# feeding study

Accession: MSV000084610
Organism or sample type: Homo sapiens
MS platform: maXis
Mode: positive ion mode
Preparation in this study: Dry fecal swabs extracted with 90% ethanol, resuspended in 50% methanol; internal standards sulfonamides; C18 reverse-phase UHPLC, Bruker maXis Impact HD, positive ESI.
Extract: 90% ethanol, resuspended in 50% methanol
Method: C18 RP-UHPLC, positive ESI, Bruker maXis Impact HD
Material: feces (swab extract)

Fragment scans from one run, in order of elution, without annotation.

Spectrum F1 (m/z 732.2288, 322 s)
over 50%: [133.092, 89.064]
15 to 50%: [177.121, 124.087, 102.073, 146.101]
4 to 15%: [87.049, 155.107, 80.059, 73.033, 221.149, 168.115, 131.077, 134.096]

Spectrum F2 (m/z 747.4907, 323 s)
over 50%: [133.093, 89.065]
15 to 50%: [177.121, 124.087, 102.073, 146.101]
4 to 15%: [87.049, 221.149, 144.084, 155.107, 80.059, 166.098, 73.033, 131.077]

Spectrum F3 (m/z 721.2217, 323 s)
over 50%: [133.093, 89.065]
15 to 50%: [177.121, 124.087, 102.073, 146.101]
4 to 15%: [87.049, 155.107, 80.059, 73.033, 221.149, 131.077, 175.105, 134.096]

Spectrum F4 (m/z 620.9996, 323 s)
over 50%: [133.091, 89.064]
15 to 50%: [124.086, 102.072, 177.119, 73.032, 146.100, 80.058, 87.048]
4 to 15%: [155.105, 134.095, 221.147, 131.075, 117.096]

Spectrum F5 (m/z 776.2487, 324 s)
over 50%: [133.091, 89.064]
15 to 50%: [177.119, 124.086, 102.072, 146.100]
4 to 15%: [155.105, 87.048, 221.147, 80.058, 73.032, 131.076, 168.114, 117.096]

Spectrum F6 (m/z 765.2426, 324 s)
over 50%: [133.091, 89.064]
15 to 50%: [177.119, 124.086, 102.072, 146.100]
4 to 15%: [155.105, 87.048, 80.058, 221.147, 73.032, 131.076, 168.114, 175.103]

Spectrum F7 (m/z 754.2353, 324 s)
over 50%: [133.091, 89.064]
15 to 50%: [177.119, 124.085, 102.072, 146.100]
4 to 15%: [155.105, 87.048, 80.058, 221.147, 73.032, 168.114, 117.096, 131.075]

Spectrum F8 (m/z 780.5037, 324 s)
over 50%: [133.091, 89.064, 177.119]
15 to 50%: [124.086, 102.072, 146.099]
4 to 15%: [87.048, 221.147, 155.105, 144.083, 80.058, 73.032, 168.114, 117.096]

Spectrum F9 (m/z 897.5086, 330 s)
over 50%: [133.081, 177.106]
15 to 50%: [89.057, 124.076, 102.064, 146.088, 155.093]
4 to 15%: [221.130, 87.041, 168.101, 131.066, 117.087, 175.090, 134.085]

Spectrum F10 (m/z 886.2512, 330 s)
over 50%: [133.081, 177.106, 89.057]
15 to 50%: [124.076, 102.064, 146.088]
4 to 15%: [155.093, 221.130, 87.041, 168.101, 131.065, 117.087, 80.052, 175.090]

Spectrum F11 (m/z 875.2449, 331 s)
over 50%: [133.081, 177.106]
15 to 50%: [89.057, 124.076, 146.088, 102.064]
4 to 15%: [155.094, 221.130, 87.041, 131.065, 168.100, 175.090, 134.084, 166.084]

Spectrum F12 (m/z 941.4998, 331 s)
over 50%: [133.076, 177.100]
15 to 50%: [89.054, 124.072, 146.083, 102.061]
4 to 15%: [221.122, 87.038, 155.088, 168.095, 117.083, 175.083, 166.078, 144.067]

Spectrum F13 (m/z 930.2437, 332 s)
over 50%: [133.076, 177.099, 89.054]
15 to 50%: [124.072, 102.060, 146.083]
4 to 15%: [221.122, 155.088, 87.038, 166.078, 168.094, 131.061, 175.083, 117.083]

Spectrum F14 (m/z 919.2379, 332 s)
over 50%: [133.076, 89.054]
15 to 50%: [177.099, 124.072, 146.083, 102.061, 221.122]
4 to 15%: [155.088, 87.039, 168.094, 166.078, 175.084, 144.067, 117.083]

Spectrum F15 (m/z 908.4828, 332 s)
over 50%: [133.076, 89.054, 177.099]
15 to 50%: [124.072, 102.060, 146.083]
4 to 15%: [155.088, 87.038, 221.123, 168.095, 131.061, 144.067, 117.083, 175.084]

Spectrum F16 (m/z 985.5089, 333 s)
over 50%: [133.075, 177.097, 89.053]
15 to 50%: [124.070, 146.081, 221.119, 102.059]
4 to 15%: [87.037, 166.076, 144.065, 155.086, 117.081, 175.081, 131.059]

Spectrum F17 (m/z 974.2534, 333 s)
over 50%: [133.075, 177.097]
15 to 50%: [89.053, 124.070, 102.059, 221.119, 146.081]
4 to 15%: [166.076, 87.037, 144.065, 155.086, 131.059, 188.087, 117.081]

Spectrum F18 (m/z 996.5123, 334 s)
over 50%: [133.075, 177.097]
15 to 50%: [89.052, 124.070, 221.120, 146.081, 102.059]
4 to 15%: [87.037, 144.065, 166.076, 188.087, 155.086, 117.081, 175.081]

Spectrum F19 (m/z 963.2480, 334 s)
over 50%: [133.075, 177.097, 89.053]
15 to 50%: [124.070, 146.081, 102.059]
4 to 15%: [221.120, 144.065, 166.076, 87.037, 188.087, 155.086, 117.081, 175.081]

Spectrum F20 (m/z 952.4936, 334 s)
over 50%: [133.075, 177.097]
15 to 50%: [89.053, 124.070, 146.081]
4 to 15%: [102.060, 87.037, 166.076, 221.119, 144.064, 175.081, 155.086, 117.082, 168.092]

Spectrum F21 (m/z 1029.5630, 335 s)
over 50%: [133.079, 177.103, 89.056]
15 to 50%: [166.082, 144.070, 221.127, 124.074]
4 to 15%: [146.086, 102.063, 117.085, 87.040, 188.093, 175.087, 131.064]

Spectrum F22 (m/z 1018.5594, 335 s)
over 50%: [133.079, 177.104, 89.056]
15 to 50%: [221.127, 166.081, 144.069, 102.063, 188.093]
4 to 15%: [124.075, 146.087, 87.040, 131.064, 117.085, 175.087]

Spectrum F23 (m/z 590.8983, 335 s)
over 50%: [133.079, 89.056]
15 to 50%: [102.063, 124.074, 177.103, 73.025, 146.086, 80.051, 87.040]
4 to 15%: [155.091, 221.127, 134.082, 144.070, 168.098]

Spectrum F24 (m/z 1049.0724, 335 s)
over 50%: [133.079, 89.056, 177.103]
15 to 50%: [166.082, 144.070, 221.127, 124.075, 146.087]
4 to 15%: [188.094, 87.040, 102.063, 175.087, 210.105, 117.085]

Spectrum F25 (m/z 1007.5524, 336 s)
over 50%: [133.079, 177.103]
15 to 50%: [89.056, 166.082, 144.070, 124.074, 188.094, 221.127]
4 to 15%: [146.086, 102.063, 87.041, 155.092, 117.086, 175.088]

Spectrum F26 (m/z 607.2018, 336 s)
over 50%: [133.081, 89.057]
15 to 50%: [102.064, 177.106, 124.077, 73.027, 146.089, 80.052, 87.042]
4 to 15%: [221.131, 155.094, 144.072, 168.102, 131.065]

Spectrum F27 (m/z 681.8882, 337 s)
over 50%: [133.082, 89.057]
15 to 50%: [177.106, 124.076, 102.064, 146.089, 87.042]
4 to 15%: [73.026, 80.052, 144.072, 166.084, 221.131, 155.094, 168.101]

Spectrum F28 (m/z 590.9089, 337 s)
over 50%: [133.082, 89.057]
15 to 50%: [102.064, 177.106, 124.076, 73.027, 146.089, 87.042, 80.052]
4 to 15%: [144.072, 221.131, 166.085, 155.093, 131.066]

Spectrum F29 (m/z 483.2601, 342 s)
over 50%: [162.115]
4 to 15%: [424.189, 163.118, 181.087, 223.099, 123.044, 237.112, 481.281]

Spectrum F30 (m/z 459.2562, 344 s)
over 50%: [162.114]
4 to 15%: [400.181, 298.149, 163.117]

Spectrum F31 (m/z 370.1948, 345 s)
over 50%: [132.008, 324.192, 310.178]
15 to 50%: [264.171, 146.023, 86.005, 370.193, 121.098, 105.067, 206.184, 123.078, 119.083, 311.176]
4 to 15%: [116.067]

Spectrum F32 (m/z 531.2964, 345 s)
over 50%: [89.058, 531.300, 133.083, 123.039, 177.108]
15 to 50%: [309.197, 102.066, 124.078, 101.058, 73.027, 166.083, 87.042, 144.074, 196.082]

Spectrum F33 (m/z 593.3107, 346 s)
over 50%: [180.095, 303.159]
4 to 15%: [343.153, 181.099, 344.159, 304.162, 468.231, 124.073, 133.081, 89.057]

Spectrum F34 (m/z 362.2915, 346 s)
over 50%: [362.292, 270.233, 91.051]
4 to 15%: [271.236, 92.054]

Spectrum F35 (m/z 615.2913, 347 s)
over 50%: [133.081, 89.057]
15 to 50%: [177.106, 313.141, 124.076, 102.064, 146.089, 73.027, 325.141, 202.077, 80.052]
4 to 15%: [144.072, 166.084, 87.041]

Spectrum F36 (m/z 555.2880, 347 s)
over 50%: [133.081, 89.057]
15 to 50%: [124.076, 102.064, 177.106, 73.026, 80.052]
4 to 15%: [555.287, 87.041, 144.072, 146.087, 101.055, 221.133, 123.037]

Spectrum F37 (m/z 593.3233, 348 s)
over 50%: [180.099]
15 to 50%: [303.166]
4 to 15%: [343.160, 133.084, 181.102, 124.076, 344.166, 89.059, 304.169, 468.240, 102.066]

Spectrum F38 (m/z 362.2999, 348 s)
over 50%: [362.298, 270.239, 91.053]
4 to 15%: [137.094, 271.240, 113.060, 119.084, 229.072, 111.079, 149.095, 139.004, 123.082, 121.095, 175.025]

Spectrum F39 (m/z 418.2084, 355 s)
over 50%: [130.064, 289.152]
15 to 50%: [301.151, 229.132]
4 to 15%: [415.297, 131.068, 290.155, 123.080, 302.154, 159.114, 133.098, 271.136, 123.041, 273.156]

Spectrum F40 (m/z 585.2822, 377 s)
over 50%: [253.137, 345.148]
15 to 50%: [254.141, 209.081, 123.043, 181.086, 137.059]
4 to 15%: [133.088, 165.093, 177.113, 195.100, 346.152, 283.118, 238.113]

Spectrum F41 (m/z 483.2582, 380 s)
over 50%: [162.114]
15 to 50%: [123.043]
4 to 15%: [428.212, 137.061, 237.109, 209.080, 181.085, 235.134, 197.080, 163.073, 123.083, 223.099, 481.279, 193.085]

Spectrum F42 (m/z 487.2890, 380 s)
over 50%: [162.114]
4 to 15%: [326.180, 209.082, 428.215, 163.116, 123.081, 123.042, 197.081, 175.030, 103.041, 137.099, 267.125, 181.085]

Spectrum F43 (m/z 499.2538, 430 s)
over 50%: [123.043, 181.085, 123.081, 237.112, 223.094, 137.058]
15 to 50%: [179.069, 197.077, 179.107, 177.092, 97.066, 267.119, 137.097, 139.076]

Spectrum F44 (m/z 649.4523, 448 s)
over 50%: [649.454]
4 to 15%: [137.059, 197.081, 329.160, 123.041]
up to 4%: [181.087, 255.119, 341.161, 209.079, 177.089, 293.140, 195.103, 311.148, 253.144]

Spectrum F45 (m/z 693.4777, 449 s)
over 50%: [693.478]
4 to 15%: [123.041, 197.079, 209.081, 329.161, 137.059]
up to 4%: [123.081, 211.092, 124.082, 305.213, 237.112, 255.123, 207.098, 387.199]

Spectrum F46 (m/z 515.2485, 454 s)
over 50%: [123.043, 137.059, 197.081, 237.113]
15 to 50%: [181.084, 209.081, 267.124, 179.106, 251.130, 255.124, 139.077, 515.253, 195.100, 269.136]

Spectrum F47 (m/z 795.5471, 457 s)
over 50%: [795.547]
up to 4%: [137.059, 123.043, 197.080, 267.119, 211.094, 223.097, 181.088, 195.101, 271.119, 209.080, 255.126, 253.103, 123.081]

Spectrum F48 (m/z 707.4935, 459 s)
over 50%: [707.495]
up to 4%: [137.059, 123.044, 197.080, 705.373, 329.158, 351.184, 209.079, 237.111, 181.085, 123.080, 179.069, 223.096, 233.116]

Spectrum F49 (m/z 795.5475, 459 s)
over 50%: [795.547]
up to 4%: [123.044, 137.059, 197.078, 211.096, 209.078, 181.085, 195.100, 255.122, 415.196, 131.071, 311.148, 403.196, 123.080]

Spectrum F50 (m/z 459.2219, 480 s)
over 50%: [457.350, 165.092]
15 to 50%: [123.042, 255.123]
4 to 15%: [137.058, 181.083, 197.079, 123.081, 149.097, 139.074, 138.064, 95.086, 207.098, 210.083]

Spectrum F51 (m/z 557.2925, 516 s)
over 50%: [181.084, 123.043, 209.079]
15 to 50%: [311.147, 557.293, 223.097, 237.111, 295.150, 295.115, 195.100, 139.076, 197.076, 283.116, 179.107]

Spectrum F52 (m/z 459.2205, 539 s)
over 50%: [165.091, 123.042]
15 to 50%: [255.122, 181.085, 137.058, 123.081, 197.079, 183.063, 269.137, 195.100]
4 to 15%: [179.108, 165.054, 97.064, 177.092]

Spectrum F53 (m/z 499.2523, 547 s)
over 50%: [123.043, 181.086]
15 to 50%: [237.110, 235.133, 197.079, 209.077, 123.081, 183.061, 137.057, 255.120, 223.093, 121.063, 139.076, 251.124]

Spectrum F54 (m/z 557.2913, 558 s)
over 50%: [123.042, 181.085, 197.079, 209.078, 195.100]
15 to 50%: [311.149, 255.120, 253.104, 183.063, 123.080, 369.192, 313.162, 193.085, 295.152]

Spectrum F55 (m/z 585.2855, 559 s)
over 50%: [299.138]
15 to 50%: [123.042, 197.079, 301.156, 329.161, 209.079, 300.144, 181.085, 237.111, 267.119, 341.156, 255.121, 137.057, 223.093]

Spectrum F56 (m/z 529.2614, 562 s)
over 50%: [123.042, 209.078, 255.120, 181.083, 197.079]
15 to 50%: [267.121, 271.116, 195.098, 283.114, 137.057, 193.084, 223.092, 207.101, 339.180]

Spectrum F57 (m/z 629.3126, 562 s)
over 50%: [123.042, 329.156, 181.083, 237.110, 325.160]
15 to 50%: [195.098, 197.078, 137.057, 255.123, 209.079, 311.147, 341.160, 193.084, 179.106]

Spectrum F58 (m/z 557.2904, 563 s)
over 50%: [123.042, 181.084, 295.151, 237.110]
15 to 50%: [251.127, 555.275, 209.079, 255.121, 197.080, 195.099, 313.163, 235.130, 311.146, 295.115]

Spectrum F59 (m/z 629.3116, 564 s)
over 50%: [329.158, 123.041, 197.079, 181.083, 255.121, 209.078, 137.059]
15 to 50%: [313.163, 237.111, 311.145, 627.330, 195.099, 323.143, 341.158]

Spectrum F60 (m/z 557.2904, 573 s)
over 50%: [123.043, 181.084, 137.059, 223.093]
15 to 50%: [197.078, 237.111, 255.122, 295.153, 253.106, 251.125, 295.116, 209.080, 267.119, 195.099]
